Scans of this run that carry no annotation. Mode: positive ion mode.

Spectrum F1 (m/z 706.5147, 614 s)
184.0727 : 0.04
706.5151 : 1.00

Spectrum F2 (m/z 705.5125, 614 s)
184.0746 : 0.02
705.5122 : 1.00

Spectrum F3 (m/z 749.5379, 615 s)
133.0858 : 0.05
749.5371 : 1.00

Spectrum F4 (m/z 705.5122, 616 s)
184.0741 : 0.03
705.5120 : 1.00

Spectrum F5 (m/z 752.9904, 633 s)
133.0873 : 0.17
144.0790 : 0.17
177.1134 : 0.09
188.1010 : 0.10
221.1382 : 0.08
419.2199 : 0.07
752.9893 : 1.00

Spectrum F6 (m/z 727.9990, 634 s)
117.0902 : 0.28
133.0869 : 0.67
144.0754 : 0.57
166.0897 : 1.00
177.1123 : 0.77
188.1018 : 0.43
221.1388 : 0.32
333.1841 : 0.29
377.2130 : 0.29
421.2403 : 0.29

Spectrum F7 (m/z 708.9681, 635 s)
133.0881 : 0.14
144.0754 : 0.10
166.0898 : 0.09
177.1123 : 0.07
377.2130 : 0.17
708.9652 : 1.00

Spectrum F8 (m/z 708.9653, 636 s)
133.0858 : 0.10
144.0765 : 0.17
166.0896 : 0.10
177.1124 : 0.05
184.0732 : 0.04
188.1010 : 0.04
210.1174 : 0.04
421.2405 : 0.04
708.9644 : 1.00

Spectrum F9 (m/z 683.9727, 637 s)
133.0877 : 1.00
144.0773 : 0.99
166.0893 : 0.83
177.1146 : 0.83
311.2906 : 0.39
421.2345 : 0.40

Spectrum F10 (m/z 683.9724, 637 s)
133.0872 : 1.00
144.0775 : 0.41
146.0929 : 0.18
155.0982 : 0.23
166.0902 : 0.49
177.1117 : 0.60
188.1037 : 0.24
221.1398 : 0.24
311.3000 : 0.19
377.2158 : 0.25

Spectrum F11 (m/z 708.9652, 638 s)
133.0869 : 0.13
166.0926 : 0.07
177.1111 : 0.11
188.1061 : 0.08
289.1552 : 0.07
421.2364 : 0.06
705.4963 : 0.07
708.9648 : 1.00

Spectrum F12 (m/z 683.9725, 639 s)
133.0856 : 1.00
144.0787 : 0.84
166.0911 : 0.71
177.1111 : 0.91
188.1019 : 0.44
210.1229 : 0.31
221.1411 : 0.38
333.1879 : 0.41
657.3627 : 0.38
681.4478 : 0.27

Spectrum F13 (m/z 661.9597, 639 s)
133.0859 : 0.58
144.0762 : 0.33
166.0904 : 0.31
177.1120 : 0.33
188.1038 : 0.21
221.1356 : 0.17
377.2133 : 0.18
421.2385 : 0.18
657.3633 : 0.22
659.4680 : 1.00

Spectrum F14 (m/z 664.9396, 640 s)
133.0862 : 0.16
144.0792 : 0.04
166.0914 : 0.04
177.1122 : 0.07
188.1021 : 0.03
333.1945 : 0.03
377.2193 : 0.06
413.2800 : 0.04
613.3323 : 0.03
664.9395 : 1.00

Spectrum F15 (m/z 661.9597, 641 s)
133.0851 : 0.37
144.0781 : 0.31
166.0905 : 0.29
177.1140 : 0.20
188.1040 : 0.22
210.1164 : 0.15
221.1365 : 0.18
377.2140 : 0.17
421.2386 : 0.13
659.4693 : 1.00

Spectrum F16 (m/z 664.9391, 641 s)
133.0880 : 0.07
144.0762 : 0.06
166.0901 : 0.03
177.1104 : 0.04
188.1011 : 0.05
199.0960 : 0.03
333.1944 : 0.05
377.2139 : 0.04
662.4732 : 0.03
664.9380 : 1.00

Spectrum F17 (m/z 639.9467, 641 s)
133.0855 : 1.00
144.0787 : 0.52
166.0916 : 0.34
177.1133 : 0.51
221.1372 : 0.32
222.1449 : 0.27
333.1910 : 0.46
377.2103 : 0.47
421.2438 : 0.26
427.2957 : 0.29

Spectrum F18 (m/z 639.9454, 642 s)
133.0871 : 0.99
144.0760 : 1.00
166.0907 : 0.38
177.1134 : 0.74
188.1033 : 0.39
221.1399 : 0.59
265.1653 : 0.44
377.2124 : 0.62
421.2432 : 0.34
613.3395 : 0.31

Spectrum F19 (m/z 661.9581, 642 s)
133.0857 : 0.37
144.0768 : 0.37
166.0885 : 0.20
177.1123 : 0.41
188.1028 : 0.19
265.1736 : 0.14
333.1854 : 0.15
377.2136 : 0.15
421.2408 : 0.16
659.4695 : 1.00

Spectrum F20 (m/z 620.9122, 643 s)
133.0858 : 0.08
144.0778 : 0.07
166.0906 : 0.08
177.1120 : 0.04
188.1024 : 0.04
265.1589 : 0.04
333.1918 : 0.05
377.2061 : 0.04
620.9111 : 1.00

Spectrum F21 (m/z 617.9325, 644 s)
133.0860 : 0.51
144.0779 : 0.44
155.0996 : 0.20
166.0903 : 0.39
177.1133 : 0.45
188.1013 : 0.25
265.1628 : 0.21
377.2129 : 0.31
613.3383 : 0.32
615.4424 : 1.00

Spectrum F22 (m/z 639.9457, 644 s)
133.0860 : 1.00
144.0769 : 0.44
177.1131 : 0.69
188.1022 : 0.34
289.1611 : 0.28
333.1853 : 0.28
421.2364 : 0.41

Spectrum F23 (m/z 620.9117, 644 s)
133.0853 : 0.06
144.0769 : 0.04
221.1430 : 0.04
377.2160 : 0.04
378.2244 : 0.04
620.9102 : 1.00

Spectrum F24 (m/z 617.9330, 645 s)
133.0870 : 0.90
144.0784 : 0.86
166.0907 : 0.52
177.1129 : 0.94
178.1158 : 0.48
188.1045 : 0.41
333.1857 : 0.52
377.2130 : 0.59
419.2271 : 0.43
615.4439 : 1.00

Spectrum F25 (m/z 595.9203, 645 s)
133.0876 : 0.95
144.0788 : 1.00
166.0917 : 0.45
177.1125 : 0.94
188.1028 : 0.31
289.1641 : 0.36
333.1898 : 0.37
421.2426 : 0.47

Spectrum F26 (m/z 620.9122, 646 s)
144.0785 : 0.06
540.0073 : 0.05
620.9114 : 1.00

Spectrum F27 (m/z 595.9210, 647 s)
133.0872 : 0.65
144.0778 : 0.71
166.0921 : 0.46
177.1120 : 1.00
188.1028 : 0.69
221.1374 : 0.38
333.1866 : 0.44
377.2144 : 0.41

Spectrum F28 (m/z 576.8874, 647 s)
377.2224 : 0.06
576.8836 : 1.00

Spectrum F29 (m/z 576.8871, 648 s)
133.0869 : 0.06
144.0763 : 0.04
177.1124 : 0.08
377.2079 : 0.04
569.3155 : 0.08
576.8848 : 1.00

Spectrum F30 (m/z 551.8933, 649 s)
133.0874 : 0.38
144.0757 : 1.00
166.0871 : 0.47
177.1144 : 0.94
221.1372 : 0.38
333.1889 : 0.59
377.2140 : 0.35

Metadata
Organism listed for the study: Homo sapiens
Acquired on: maXis
Health: no asthma
Material: child mattress dust
Data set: Mattress Dust
Accession: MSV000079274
